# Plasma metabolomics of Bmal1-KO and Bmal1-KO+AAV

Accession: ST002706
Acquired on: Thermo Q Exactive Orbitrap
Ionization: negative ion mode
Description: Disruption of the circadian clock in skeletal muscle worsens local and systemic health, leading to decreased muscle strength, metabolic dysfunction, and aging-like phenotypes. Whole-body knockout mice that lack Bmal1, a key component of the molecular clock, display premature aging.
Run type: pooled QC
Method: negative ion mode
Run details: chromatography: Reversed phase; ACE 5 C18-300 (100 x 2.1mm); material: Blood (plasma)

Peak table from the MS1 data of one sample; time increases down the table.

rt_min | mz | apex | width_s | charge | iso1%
0.06 | 239.903 | 1.3e5 | 1 | - | -
0.06 | 145.931 | 1.2e5 | 2 | - | -
0.06 | 225.897 | 1.1e5 | 1 | - | -
0.06 | 362.784 | 1.1e5 | 1 | - | -
0.06 | 104.928 | 1.0e5 | 2 | - | -
0.06 | 340.855 | 9.7e4 | 2 | - | -
0.06 | 234.761 | 5.5e4 | 1 | - | -
0.06 | 388.841 | 5.1e4 | 2 | - | -
0.06 | 80.916 | 5.1e4 | 1 | - | -
0.06 | 264.859 | 4.9e4 | 2 | - | -
0.06 | 342.854 | 3.4e4 | 1 | - | -
0.06 | 358.843 | 2.9e4 | 1 | - | -
0.06 | 159.887 | 1.8e5 | 1 | - | -
0.06 | 159.947 | 1.8e5 | 1 | - | -
0.06 | 90.933 | 1.6e5 | 1 | - | -
0.06 | 555.129 | 1.6e5 | 1 | - | -
0.06 | 157.931 | 1.4e5 | 2 | - | -
0.06 | 161.884 | 1.3e5 | 1 | - | -
0.06 | 852.576 | 1.2e5 | 1 | 1 | 56
0.06 | 173.118 | 1.2e5 | 1 | - | -
0.06 | 410.789 | 1.2e5 | 2 | - | -
0.06 | 269.131 | 1.2e5 | 1 | - | -
0.06 | 138.860 | 1.1e5 | 1 | - | -
0.06 | 157.087 | 1.1e5 | 2 | - | -
0.06 | 162.933 | 1.0e5 | 2 | - | -
0.06 | 143.071 | 1.0e5 | 4 | - | -
0.06 | 178.904 | 1.0e5 | 2 | - | -
0.06 | 223.798 | 1.0e5 | 1 | - | -
0.06 | 131.071 | 9.7e4 | 1 | - | -
0.06 | 701.059 | 9.3e4 | 1 | 1 | 46
0.06 | 125.899 | 8.6e4 | 1 | - | -
0.06 | 171.103 | 8.3e4 | 1 | - | -
0.06 | 972.490 | 8.1e4 | 1 | - | -
0.06 | 150.916 | 7.6e4 | 2 | - | -
0.06 | 878.592 | 6.6e4 | 1 | - | -
0.06 | 802.557 | 6.5e4 | 1 | - | -
0.06 | 92.929 | 6.2e4 | 2 | - | -
0.06 | 131.939 | 6.0e4 | 1 | - | -
0.06 | 184.916 | 6.0e4 | 1 | - | -
0.06 | 168.876 | 5.9e4 | 1 | - | -
0.06 | 130.875 | 5.8e4 | 1 | - | -
0.06 | 161.926 | 5.8e4 | 2 | - | -
0.06 | 159.103 | 5.7e4 | 1 | - | -
0.06 | 204.936 | 5.5e4 | 1 | - | -
0.06 | 185.118 | 5.1e4 | 1 | - | -
0.06 | 135.971 | 4.5e4 | 1 | - | -
0.06 | 412.785 | 4.3e4 | 2 | - | -
0.06 | 159.066 | 4.3e4 | 1 | - | -
0.06 | 248.887 | 4.3e4 | 2 | - | -
0.06 | 314.858 | 3.8e4 | 2 | - | -
0.06 | 187.097 | 3.4e4 | 1 | - | -
0.06 | 135.913 | 3.4e4 | 1 | - | -
0.06 | 135.945 | 3.3e4 | 1 | - | -
0.06 | 885.550 | 3.3e4 | 1 | - | -
0.06 | 199.134 | 3.0e4 | 1 | - | -
0.06 | 284.841 | 2.9e4 | 1 | - | -
0.06 | 173.082 | 2.8e4 | 1 | - | -
0.06 | 279.860 | 2.6e4 | 2 | - | -
0.06 | 106.943 | 2.5e4 | 2 | - | -
0.06 | 201.113 | 2.4e4 | 2 | - | -
0.06 | 265.876 | 2.2e4 | 1 | - | -
0.06 | 294.868 | 1.9e4 | 2 | - | -
0.07 | 129.976 | 1.3e5 | 1 | - | -
0.07 | 131.035 | 5.7e4 | 1 | - | -
0.07 | 137.910 | 3.9e4 | 1 | - | -
0.07 | 107.025 | 3.0e4 | 1 | - | -
0.07 | 342.835 | 2.3e4 | 2 | - | -
0.07 | 100.904 | 1.5e5 | 1 | - | -
0.07 | 472.833 | 1.5e5 | 2 | - | -
0.07 | 394.890 | 1.4e5 | 1 | - | -
0.07 | 140.986 | 1.1e5 | 16 | - | -
0.07 | 108.935 | 1.0e5 | 2 | - | -
0.07 | 149.937 | 7.6e4 | 31 | - | -
0.07 | 92.007 | 6.8e4 | 6 | - | -
0.07 | 397.108 | 6.6e4 | 1 | - | -
0.07 | 230.955 | 5.8e4 | 1 | - | -
0.07 | 142.897 | 5.7e4 | 1 | - | -
0.07 | 110.934 | 5.4e4 | 2 | - | -
0.07 | 256.920 | 5.2e4 | 2 | - | -
0.07 | 101.952 | 5.1e4 | 2 | - | -
0.07 | 163.040 | 2.8e4 | 1 | - | -
0.07 | 212.916 | 1.7e5 | 2 | - | -
0.07 | 196.921 | 1.1e5 | 2 | - | -
0.07 | 304.908 | 8.9e4 | 2 | 1 | 20
0.07 | 241.911 | 8.0e4 | 2 | - | -
0.07 | 311.864 | 5.9e4 | 2 | - | -
0.07 | 303.861 | 5.5e4 | 2 | - | -
0.07 | 83.024 | 5.4e4 | 1 | - | -
0.07 | 343.995 | 5.0e4 | 2 | - | -
0.07 | 218.868 | 4.5e4 | 1 | - | -
0.07 | 205.935 | 4.0e4 | 2 | - | -
0.07 | 319.877 | 3.9e4 | 2 | - | -
0.07 | 172.958 | 3.9e4 | 2 | - | -
0.07 | 250.907 | 3.5e4 | 1 | - | -
0.07 | 464.776 | 3.5e4 | 2 | - | -
0.07 | 270.865 | 3.3e4 | 1 | - | -
0.07 | 111.020 | 3.3e4 | 6 | - | -
0.07 | 346.840 | 2.2e4 | 1 | - | -
0.08 | 386.841 | 1.7e5 | 2 | 1 | 15
0.08 | 88.004 | 1.6e5 | 1 | - | -
